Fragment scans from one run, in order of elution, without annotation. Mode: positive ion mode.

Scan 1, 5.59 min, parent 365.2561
158.9640	9
221.1496	6
222.1562	7
226.9506	7
251.1593	8
263.1615	100
264.1634	14
281.1744	6
284.7255	6
286.3093	11
287.1956	6
299.1872	20
317.1978	27
347.2537	12

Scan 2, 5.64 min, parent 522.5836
226.0853	46
227.1100	55
237.0886	63
333.0646	45
347.1962	46
363.1634	76
365.2602	55
404.6820	46
458.7820	53
481.3697	100
515.3256	46
519.3229	58
520.3077	64
520.6049	63

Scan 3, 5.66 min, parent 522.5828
105.0404	68
188.1101	100
242.2401	63
251.0168	69
266.9437	72
270.3136	97
281.9215	76
297.1744	72
407.1154	64
481.3311	93
481.3704	68
482.3228	81
483.3375	64
498.4851	74

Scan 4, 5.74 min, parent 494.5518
149.0946	50
185.0763	56
226.9632	52
240.8856	55
242.2808	48
270.3074	55
271.3130	45
288.9233	100
307.2259	50
332.1826	58
356.9113	47
425.1218	59
463.9980	47
492.5447	76

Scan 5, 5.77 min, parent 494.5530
107.0853	47
166.0912	42
168.1367	44
177.1294	53
220.9550	46
235.1279	45
239.8977	52
242.2866	69
245.0237	57
288.9150	100
362.9278	49
368.3168	44
455.3220	42
492.5565	85

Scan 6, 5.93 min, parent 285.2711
117.0885	44
121.1002	65
125.0971	100
141.1678	70
149.1282	45
155.0831	43
171.1384	45
177.1609	41
219.2097	53
243.2322	87
245.9247	41
247.2501	55
283.1491	54
283.3199	49

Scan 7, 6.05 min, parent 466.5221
172.0981	63
230.8986	62
233.0266	57
242.2884	100
243.1299	58
294.2376	54
302.1667	57
372.9188	57
424.1980	54
430.7823	62
431.7701	54
449.3302	60
463.2924	53
464.3079	66

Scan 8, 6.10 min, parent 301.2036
95.0848	5
109.0974	6
114.1417	5
152.1501	6
166.2066	6
239.2339	10
240.2362	21
257.2482	36
258.2498	100
259.2530	13
275.2584	9
276.2617	6
298.3096	7
299.3143	8

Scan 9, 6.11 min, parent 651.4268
207.0989	18
243.0983	15
253.1049	27
263.1262	22
336.1515	11
339.1551	11
423.2300	28
447.2346	100
448.2393	43
449.2432	12
531.3241	16
549.3394	23
550.3433	12
649.4275	16

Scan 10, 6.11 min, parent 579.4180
118.0879	6
196.0959	5
204.0630	5
207.1309	6
237.1103	11
241.1879	6
301.2090	100
302.2143	20
303.2215	7
350.2023	5
428.9748	7
475.3021	10
577.3295	8
577.4078	29

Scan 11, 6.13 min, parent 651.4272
207.1066	21
263.1215	23
423.1655	19
436.2415	19
447.2337	100
448.2341	43
531.3329	20
549.3358	48
591.2594	28
610.4327	23
648.4174	25
648.4924	24
649.3920	23
649.4353	21

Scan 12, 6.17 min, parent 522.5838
145.1016	38
214.0861	39
249.1407	59
270.3140	100
390.1673	36
407.2401	42
417.2902	36
432.3989	45
438.4752	38
452.8151	40
507.3179	36
519.3388	52
520.4532	38
520.5842	70

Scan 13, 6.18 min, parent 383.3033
99.0533	45
126.9786	47
174.9927	55
176.9915	50
191.0038	44
225.1013	44
231.1588	57
247.0935	61
295.1952	50
313.2057	49
331.2164	100
332.2290	46
360.2366	52
365.3201	70

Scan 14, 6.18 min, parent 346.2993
105.0669	62
105.0831	80
122.0989	70
148.0922	75
187.0551	89
233.1208	100
299.8944	100
301.2103	57
302.2220	89
305.2364	70
314.2108	45

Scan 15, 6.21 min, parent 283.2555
97.1013	37
115.0759	60
121.1011	36
125.0922	54
135.1266	54
149.1337	81
153.1295	55
157.1290	36
181.1562	40
191.1814	55
195.1697	37
247.2406	100
248.2372	48
265.2530	82

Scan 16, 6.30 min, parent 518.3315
135.0332	55
168.0645	42
208.0590	100
221.0675	48
253.0423	43
276.0815	94
276.1995	42
278.0930	61
302.2188	42
442.3266	48
481.3225	52
501.3576	39
502.5329	48
515.3893	62

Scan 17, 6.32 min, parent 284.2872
98.0634	49
102.0893	46
109.0969	45
111.1128	44
139.1111	60
149.1357	49
153.1289	45
163.1422	100
181.1573	47
209.1871	59
210.1959	45
235.1066	52
247.2393	45
266.2581	62

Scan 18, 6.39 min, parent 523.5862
179.1732	77
182.2015	77
195.1364	99
198.0891	83
243.2377	73
270.3101	74
447.3826	86
453.1729	77
462.3455	77
488.4902	84
502.3429	100
519.3832	79
520.3498	100
521.5367	97

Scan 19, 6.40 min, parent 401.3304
93.0709	16
107.0927	16
111.0440	18
147.0773	23
191.1064	16
283.2654	100
284.2639	21
296.2964	65
297.2971	22
358.1598	17
382.4080	23
399.1718	20
399.2098	22
399.3077	56

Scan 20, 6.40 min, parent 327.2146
249.2534	13
253.1952	9
267.2699	32
268.2651	16
284.2935	12
285.2798	100
286.2809	38
286.3277	9
303.2920	14
310.3166	12
311.2587	10
325.2044	9
325.2687	12
325.3236	12

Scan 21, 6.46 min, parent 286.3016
123.0797	4
129.0619	4
133.1043	4
144.1405	5
153.1240	4
182.1606	4
201.0182	4
216.2058	5
225.0390	4
243.9875	4
268.3002	7
269.2055	4
284.0546	4
284.2944	100

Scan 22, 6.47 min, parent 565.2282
207.0996	28
242.0368	28
362.9287	34
422.1921	31
452.2184	56
475.2412	37
492.2244	39
493.2608	38
503.2419	100
504.2580	30
521.2534	40
524.3281	39
537.2261	40
538.2604	30

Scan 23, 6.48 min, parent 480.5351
97.0628	42
140.0709	65
159.9795	48
168.0638	99
235.1311	100
278.0153	51
291.2039	65
346.3101	47
371.1547	44
387.8361	66
441.2927	67
443.3404	47
474.1490	45
478.8849	49

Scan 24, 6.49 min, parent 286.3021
175.9922	29
190.1631	21
193.1168	24
220.9370	28
224.9791	23
238.0270	38
266.0372	22
266.2580	21
268.3211	23
284.2921	100

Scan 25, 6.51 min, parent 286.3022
138.1341	23
175.1170	27
201.0411	16
207.1916	17
209.0810	28
217.1144	18
220.9319	22
246.1596	17
259.2095	23
268.2921	17
269.1210	21
276.1654	26
284.2927	100
284.3274	37

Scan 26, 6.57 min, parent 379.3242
109.0984	13
133.1066	17
137.1322	18
147.1216	13
157.0990	44
159.1153	15
173.1281	25
183.1182	13
209.1285	16
210.1400	13
211.1455	17
295.2399	17
363.3041	100
364.3078	28

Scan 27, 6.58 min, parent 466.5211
90.9747	100
135.0564	95
183.2125	100
207.1000	98
225.2211	83
226.9541	78
270.3333	97
283.1093	76
283.1629	90
305.9012	78
354.8190	86
383.2050	83
463.3292	90
464.3116	75

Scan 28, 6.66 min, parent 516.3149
148.0460	21
188.0307	26
207.0361	28
219.0466	73
226.9489	39
226.9714	19
242.9270	31
255.1262	19
274.0675	100
332.9292	19
386.1945	21
497.3563	20
498.3139	34
499.3379	19

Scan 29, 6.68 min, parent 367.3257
107.0875	46
133.0997	83
144.0918	42
145.1006	100
147.1145	51
159.1180	86
165.1627	38
173.1332	39
213.1613	45
241.1903	42
247.2408	54
255.2131	33
259.2400	37
365.3176	69

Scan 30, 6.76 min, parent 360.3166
68.0312	12
76.8741	11
105.0693	100
106.0706	14
106.0935	12
107.0757	10
122.0956	43
123.0982	10
158.9637	20
170.1973	10
226.9520	16
252.2481	9
257.2593	11
282.2825	11

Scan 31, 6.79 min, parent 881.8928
158.9653	4
226.9573	4
301.2195	4
520.5776	6
520.6110	4
521.4742	4
522.5967	100
523.3895	5
523.6004	60
524.5974	14
526.2712	4
563.3384	4
702.7642	4
817.8273	4

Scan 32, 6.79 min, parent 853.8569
156.0464	9
158.9614	9
226.9498	18
361.1704	11
371.8277	9
434.9648	9
442.3026	9
491.0385	9
494.5648	100
495.5647	29
503.3941	9
520.1207	9
523.3257	10
642.8507	9

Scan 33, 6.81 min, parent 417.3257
133.0999	38
162.1390	37
172.1242	45
173.1279	37
179.1068	38
203.1400	52
227.1396	54
261.2542	39
263.2299	38
363.3023	72
376.3240	40
381.3224	65
399.3236	100
400.3313	54

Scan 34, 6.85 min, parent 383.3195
131.0841	20
157.0981	21
169.1019	20
185.1313	14
197.1297	20
211.1467	11
213.1647	14
215.1419	14
225.1642	13
253.1956	11
363.2982	18
365.3183	100
366.3230	44
381.3132	18

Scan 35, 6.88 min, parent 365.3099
110.1060	47
156.0988	46
157.1011	88
157.1235	51
158.1064	76
158.1271	46
158.9629	81
159.1173	75
160.1236	53
172.1218	94
226.9516	68
227.9626	48
324.3331	85
363.2993	100

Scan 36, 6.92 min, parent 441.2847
109.0997	28
137.0834	29
144.0776	27
171.1337	27
175.0984	31
188.1105	27
215.1742	32
227.1371	30
257.1945	28
307.9069	31
315.1587	39
329.2352	36
371.1569	83
439.3196	100

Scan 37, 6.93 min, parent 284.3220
117.0888	61
122.1102	66
135.1167	69
145.1211	60
156.0989	66
161.1297	73
163.1471	61
177.1614	74
200.2009	67
201.1855	81
243.2285	89
265.1456	63
265.1715	100
282.2797	67

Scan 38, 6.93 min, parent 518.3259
144.0776	47
189.1602	46
279.7074	46
304.2260	53
323.1755	49
381.2132	53
441.2911	80
494.9240	48
495.3226	62
496.3109	55
510.8354	54
515.2583	76
515.3885	100
515.8907	52

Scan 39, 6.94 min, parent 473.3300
153.1266	21
207.0988	20
213.1528	24
232.0983	22
233.1548	21
241.2132	22
390.7071	27
428.2875	20
464.3109	22
470.3562	22
470.3928	22
471.2328	37
471.3296	35
471.3636	100

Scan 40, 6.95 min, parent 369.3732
106.0875	23
161.1314	27
215.1827	29
268.2618	97
283.2673	29
301.2120	30
324.3256	100
325.3310	23
329.2521	25
345.2220	26
362.1398	24
367.1509	91
367.2360	25
367.3344	51

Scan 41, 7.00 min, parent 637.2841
158.9666	72
226.9512	66
343.2212	37
362.9239	79
430.9142	37
445.2039	43
488.2565	44
531.2385	39
559.2706	100
560.2722	50
587.2646	57
619.2947	92
634.1501	51
635.1469	36

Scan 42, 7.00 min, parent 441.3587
106.0795	71
137.0952	54
145.0983	100
157.0988	79
179.1408	56
185.1333	60
189.1221	64
229.1889	59
233.1884	91
287.2323	69
374.1736	54
384.3305	60
438.4990	60
439.3648	54

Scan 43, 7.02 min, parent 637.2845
158.9636	39
226.9515	58
327.3391	30
362.9297	26
407.2242	32
430.9167	25
503.2355	26
504.2581	22
559.2745	100
560.2686	46
578.2893	24
587.2672	36
619.2877	24
635.4551	46

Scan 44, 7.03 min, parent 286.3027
186.8784	64
187.1697	64
222.1431	100
234.8992	88
269.1826	59
271.1979	69
284.2957	83
284.3321	47

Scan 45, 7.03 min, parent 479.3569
149.0930	100
192.1142	20
194.1250	18
214.2582	17
249.1505	19
282.1357	18
319.2196	30
320.2349	27
341.2022	17
343.1763	20
366.2229	20
423.3240	20
459.3445	18
477.3589	18

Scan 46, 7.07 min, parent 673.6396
133.0995	6
267.1209	5
286.1780	5
348.3214	100
349.2725	7
349.3239	21
404.9211	12
466.2071	5
478.3526	5
559.4614	5
642.9358	5
671.4641	7
671.8590	5
673.6383	5

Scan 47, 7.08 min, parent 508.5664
158.9582	37
226.9504	52
243.1735	37
257.3008	35
262.1724	100
283.0987	38
359.0285	40
408.8275	45
425.1368	44
437.1963	34
492.5519	49
506.2690	39
506.5557	37
506.5916	37

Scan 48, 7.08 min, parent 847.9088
217.8298	4
226.9487	11
278.9647	4
362.9283	4
415.2944	4
477.3171	5
506.3945	4
520.3516	4
521.6191	4
522.5952	100
523.6006	42
524.6036	8
592.4843	4
844.6642	4

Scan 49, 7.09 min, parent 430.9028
158.9637	13
183.1158	6
187.9932	5
201.0918	6
203.1036	5
219.0690	5
226.9514	100
227.9557	12
242.1849	6
270.2290	6
295.0754	5
362.9280	5
429.3202	9
429.3538	5

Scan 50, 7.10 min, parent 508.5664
158.9718	62
196.0574	53
226.9515	52
227.9508	55
290.2032	53
306.8982	99
329.2364	57
349.1965	55
372.1664	61
397.2159	64
441.3275	100
444.3138	57
464.5127	69
505.3867	52

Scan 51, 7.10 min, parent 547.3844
146.9998	10
193.0136	33
195.0109	9
211.0214	14
296.3384	9
305.1376	100
306.1395	19
307.1458	11
311.9678	10
323.1493	29
380.2968	11
478.7853	10
545.3600	14
545.4022	15

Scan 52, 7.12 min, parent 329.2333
105.0302	20
153.1289	19
218.1357	22
219.8824	28
250.2638	26
257.2825	26
285.2793	34
286.2795	59
287.2839	19
307.2115	20
326.3385	26
327.1808	31
327.3463	100
327.3930	24

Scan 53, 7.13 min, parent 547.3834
189.0669	8
193.0128	57
194.0154	20
277.1365	7
305.1380	100
306.1464	21
307.1376	7
323.1515	16
323.2161	8
324.1542	9
325.1603	8
380.8008	8
545.3726	14
547.3862	10

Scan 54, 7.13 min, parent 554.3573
133.0984	72
223.1409	70
249.1378	70
254.2818	69
279.2245	70
296.3310	85
352.8932	82
543.8667	88
544.7264	69
551.3282	69
551.3906	97
552.3196	82
552.3929	100
552.6022	73

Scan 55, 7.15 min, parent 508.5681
197.0474	32
226.9535	36
228.2777	36
268.3011	32
313.2657	36
349.1991	100
350.2031	43
397.2242	40
403.2848	36
418.2296	32
428.3110	30
442.8619	33
506.3274	30
506.4057	40

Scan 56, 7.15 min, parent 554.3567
129.0594	43
135.0492	37
149.1282	39
156.1731	40
196.0902	37
233.1571	44
336.9215	42
420.9123	37
429.1971	37
527.4769	39
551.6317	100
551.8930	38
552.3533	56
552.4263	58

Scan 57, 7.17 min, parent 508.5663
193.1058	39
221.1770	41
226.9493	71
262.1730	63
264.1867	45
287.1287	42
349.1974	100
374.3019	94
441.3249	52
442.3320	98
463.3086	44
483.4120	50
505.3687	47
506.5520	47

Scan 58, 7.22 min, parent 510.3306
240.9042	4
306.8931	4
307.1841	3
313.2733	4
392.3060	3
441.3312	7
445.2948	3
463.3177	9
464.3149	4
467.8301	3
504.3602	3
507.3627	9
508.3667	5
508.5815	100

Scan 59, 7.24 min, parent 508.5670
151.1112	19
240.9165	18
247.0847	19
337.1491	19
383.3341	22
441.3355	100
442.1975	17
442.3385	43
442.8633	17
443.3417	17
464.3310	21
465.3434	22
467.3223	19
506.4398	19

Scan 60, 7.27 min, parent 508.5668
200.8692	8
226.9516	16
270.3112	9
346.7891	7
371.1613	11
441.3340	100
442.3381	41
463.3075	8
465.3372	8
466.3427	7
467.3401	16
481.2586	8
483.3437	7
506.5538	8

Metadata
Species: Cyanobacteria
Acquired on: maXis
Preparation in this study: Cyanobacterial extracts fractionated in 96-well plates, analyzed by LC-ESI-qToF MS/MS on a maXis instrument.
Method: LC-ESI-qToF MS/MS, maXis
Dataset: Cyanobacteria
Repository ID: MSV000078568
